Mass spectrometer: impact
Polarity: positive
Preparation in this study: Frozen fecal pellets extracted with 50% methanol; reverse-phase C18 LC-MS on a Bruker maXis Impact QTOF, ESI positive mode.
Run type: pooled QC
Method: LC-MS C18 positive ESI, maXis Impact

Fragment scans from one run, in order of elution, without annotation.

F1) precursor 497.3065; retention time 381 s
85.0357 4
131.0763 11
201.1022 6
230.1138 4
327.1889 4
335.1941 5
353.2043 12
357.2811 5
367.2182 11
431.2485 6
449.1970 6
449.2519 6
461.2965 15
461.7960 9
462.2960 9
479.3130 4
495.3077 32
497.3066 100

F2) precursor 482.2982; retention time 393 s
123.1241 6
131.0744 8
133.1067 7
175.1509 7
181.0837 6
208.0667 8
215.1796 5
308.2994 34
309.3020 14
411.3203 8
437.2648 26
438.2719 7
446.2834 34
446.7875 20
447.2895 8
463.2858 7
464.2918 10
482.2974 100

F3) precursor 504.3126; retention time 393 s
103.0843 3
131.0746 7
165.0932 5
194.1145 4
195.0072 4
201.1019 5
230.1195 8
449.2670 4
468.2981 45
468.8038 19
469.3082 8
501.3214 9
501.3551 12
502.3551 9
504.3120 100

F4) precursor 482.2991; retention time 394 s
131.0774 14
174.0992 5
189.1310 5
201.1017 7
230.1196 5
308.2997 49
309.3026 8
411.3330 4
437.2696 7
446.2863 22
446.7916 15
465.3033 4
482.2981 100

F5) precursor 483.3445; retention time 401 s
104.1145 3
133.0860 3
308.2991 10
309.3018 4
339.2713 3
446.2842 3
446.7889 3
463.2935 3
481.3368 12
483.3432 100

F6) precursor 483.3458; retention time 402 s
119.0889 3
126.0277 3
149.1017 3
159.1185 2
201.1676 2
308.3003 5
311.2013 2
480.2865 2
481.2974 10
481.3339 10
483.3473 100

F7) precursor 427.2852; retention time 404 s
85.0348 18
95.0922 10
105.0781 5
107.0900 5
123.1233 5
144.1094 5
149.1016 58
149.1428 4
159.1201 6
165.0974 6
175.1169 8
189.1329 26
203.1485 6
337.2054 8
355.2206 12
424.3459 13
425.3449 13
427.2841 100

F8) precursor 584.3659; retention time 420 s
103.0822 2
131.0758 9
133.0914 2
201.0999 2
230.1194 3
253.2186 2
259.1424 2
537.3441 3
548.3546 34
548.8594 22
549.3574 12
549.8682 4
581.4338 2
584.3679 100

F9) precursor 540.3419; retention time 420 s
117.0960 2
131.0759 15
132.1064 2
230.1221 3
242.2891 2
259.1438 3
504.3300 33
504.8341 18
505.3351 6
540.3411 100

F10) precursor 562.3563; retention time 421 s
103.0820 2
117.1009 2
131.0750 7
133.1051 2
180.0787 2
201.0997 3
230.1257 3
259.1404 3
429.3005 2
491.3081 2
526.3416 32
526.7197 2
526.7543 1
526.8428 16
527.3428 7
527.8421 2
559.2597 2
562.3533 100

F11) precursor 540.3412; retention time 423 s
103.0804 2
131.0767 6
175.1342 3
177.1211 1
451.2694 2
504.3305 14
504.8335 11
505.3307 3
511.3408 4
517.3214 1
537.2990 1
540.3405 100

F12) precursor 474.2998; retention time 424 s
109.1063 3
119.0946 3
131.0747 5
139.0269 3
152.0378 3
165.0972 9
174.0474 4
201.0126 3
201.0993 8
438.2924 38
438.7947 29
439.2993 5
474.3000 100

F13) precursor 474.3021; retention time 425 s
95.0938 5
131.0804 3
165.0928 6
174.0951 4
180.0827 4
181.0812 4
201.0095 3
230.1232 6
438.2909 45
438.7945 24
439.2920 5
474.3030 100

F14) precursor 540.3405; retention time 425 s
131.0771 4
175.1386 1
361.1858 2
419.2283 2
504.3279 6
504.8305 4
505.3379 3
511.8457 2
540.3419 100

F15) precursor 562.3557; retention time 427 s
117.0941 4
255.1516 3
367.3356 3
429.3022 3
526.3348 5
526.8436 5
533.8584 3
559.3247 5
562.3543 100

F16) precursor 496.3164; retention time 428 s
124.0461 3
155.0168 4
451.2744 3
460.2990 4
460.8082 5
467.3120 6
496.3135 100

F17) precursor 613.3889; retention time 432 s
87.0515 2
103.0819 3
131.0754 17
155.0167 2
175.1384 2
230.1198 3
259.1453 3
577.3763 25
577.8802 18
578.3817 8
578.8857 3
613.3869 100

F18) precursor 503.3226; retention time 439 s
97.1085 2
117.0970 3
122.0316 2
131.0774 6
230.1204 4
259.1409 2
348.2144 3
467.3113 50
467.8118 25
468.3163 8
468.8140 3
501.3445 8
503.3222 100

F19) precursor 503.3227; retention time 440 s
119.0938 2
131.0768 7
173.0934 2
201.1015 4
259.1465 2
389.2585 3
467.3120 44
467.7440 3
467.8154 21
468.3148 4
468.8160 2
501.3564 12
503.3220 100

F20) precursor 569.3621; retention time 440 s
99.0875 1
103.0439 1
117.0970 2
131.0775 1
142.9428 1
175.1395 1
176.1433 1
233.1779 1
361.1790 1
362.1910 1
419.2232 1
477.2656 2
533.3474 2
540.3654 1
540.8599 1
545.3663 1
567.3303 1
569.3613 100

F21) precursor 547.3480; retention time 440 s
103.0471 2
117.0955 1
131.0774 1
175.1380 1
433.2464 2
434.2464 1
491.2921 2
492.2894 1
505.3208 1
511.3024 2
511.3392 3
511.8383 2
518.3463 4
518.8482 2
523.3317 2
547.3489 100

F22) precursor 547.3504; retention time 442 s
117.0987 2
161.0839 2
184.0785 1
186.1304 1
233.1417 1
317.1551 1
375.2059 1
433.2449 1
491.2855 1
505.3203 1
511.3450 3
511.8354 1
512.3425 1
518.8519 3
523.3318 2
547.3481 100

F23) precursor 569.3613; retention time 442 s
87.0523 2
117.0960 2
131.0738 2
142.9431 3
303.1457 2
361.1895 1
533.3566 1
533.8580 2
540.3574 3
569.3605 100

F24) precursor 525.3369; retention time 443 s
104.1157 3
175.1392 2
184.0791 6
313.1671 2
341.3083 2
489.3341 6
489.8215 2
496.3344 7
525.3359 100

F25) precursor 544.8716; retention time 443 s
117.0975 84
505.3318 94
511.3369 100
518.8466 87
523.3231 77
543.3070 72

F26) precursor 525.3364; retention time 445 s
175.1403 3
184.0779 9
447.2552 2
455.3414 2
456.3385 2
496.3344 4
496.8314 2
505.3013 2
525.3358 100

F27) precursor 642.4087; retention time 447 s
103.0808 3
117.0967 2
131.0766 10
165.0958 15
166.1014 4
175.1375 4
201.1011 3
205.1263 2
233.1824 2
343.2227 2
345.2407 2
357.2322 7
469.3679 25
470.3685 4
606.3998 16
606.9030 11
607.4022 2
642.4091 100

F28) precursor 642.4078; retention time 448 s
103.0871 2
117.0972 2
131.0757 9
133.0909 2
165.0959 16
199.0277 3
339.2214 3
343.2282 6
357.2350 3
375.2507 3
469.3671 21
470.3709 8
606.3934 15
606.8981 8
607.4079 5
613.9050 3
639.4138 2
642.4081 100

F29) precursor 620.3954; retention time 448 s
103.0822 3
117.1009 2
131.0763 6
175.1378 3
429.2833 2
584.3860 16
584.8837 8
585.3873 5
617.3972 2
620.3953 100

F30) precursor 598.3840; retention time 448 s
103.0829 2
131.0767 8
175.1391 4
185.1375 2
562.3705 18
562.8708 10
563.3808 5
563.8875 2
598.3815 100
